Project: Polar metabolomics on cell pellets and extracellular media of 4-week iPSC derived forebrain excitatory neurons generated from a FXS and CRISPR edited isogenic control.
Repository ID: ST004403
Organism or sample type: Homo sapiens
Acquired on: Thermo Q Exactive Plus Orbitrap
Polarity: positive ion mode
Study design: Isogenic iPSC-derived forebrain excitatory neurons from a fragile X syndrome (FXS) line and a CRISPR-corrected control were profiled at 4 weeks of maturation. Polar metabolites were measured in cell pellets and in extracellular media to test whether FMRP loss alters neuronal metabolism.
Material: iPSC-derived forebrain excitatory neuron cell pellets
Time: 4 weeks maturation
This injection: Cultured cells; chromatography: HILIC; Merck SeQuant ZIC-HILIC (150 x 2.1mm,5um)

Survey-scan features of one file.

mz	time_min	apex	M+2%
124.112	0.36	3.6e4	-
173.082	0.36	3.5e4	-
394.353	0.36	3.5e4	-
76.040	0.39	3.3e4	-
104.037	0.41	5.2e4	-
212.165	0.41	5.1e4	-
134.097	0.41	4.8e4	-
148.112	0.41	4.3e4	-
376.306	0.41	4.1e4	-
84.064	0.44	5.6e4	-
353.207	0.44	5.5e4	-
209.190	0.44	4.1e4	-
708.511	0.44	3.6e4	-
108.045	0.44	3.5e4	-
392.288	0.44	2.9e4	-
130.166	0.46	5.8e4	-
194.129	0.46	4.2e4	-
850.783	0.46	4.2e4	-
176.082	0.49	5.9e4	-
170.129	0.49	5.1e4	-
211.144	0.49	4.3e4	-
130.167	0.49	4.2e4	-
187.144	0.49	4.1e4	-
100.087	0.49	4.1e4	-
107.086	0.49	3.8e4	-
272.258	0.49	3.5e4	-
130.154	0.51	1.7e5	-
159.157	0.51	5.5e4	-
198.087	0.51	4.3e4	-
164.071	0.51	4.0e4	-
421.173	0.51	3.7e4	-
438.379	0.53	4.4e4	-
194.154	0.53	3.9e4	-
222.149	0.56	3.6e4	-
274.910	0.56	3.4e4	-
200.201	0.61	3.7e4	-
133.064	0.63	5.2e4	-
123.117	0.63	4.2e4	-
124.112	0.63	3.4e4	-
95.024	0.63	3.4e4	-
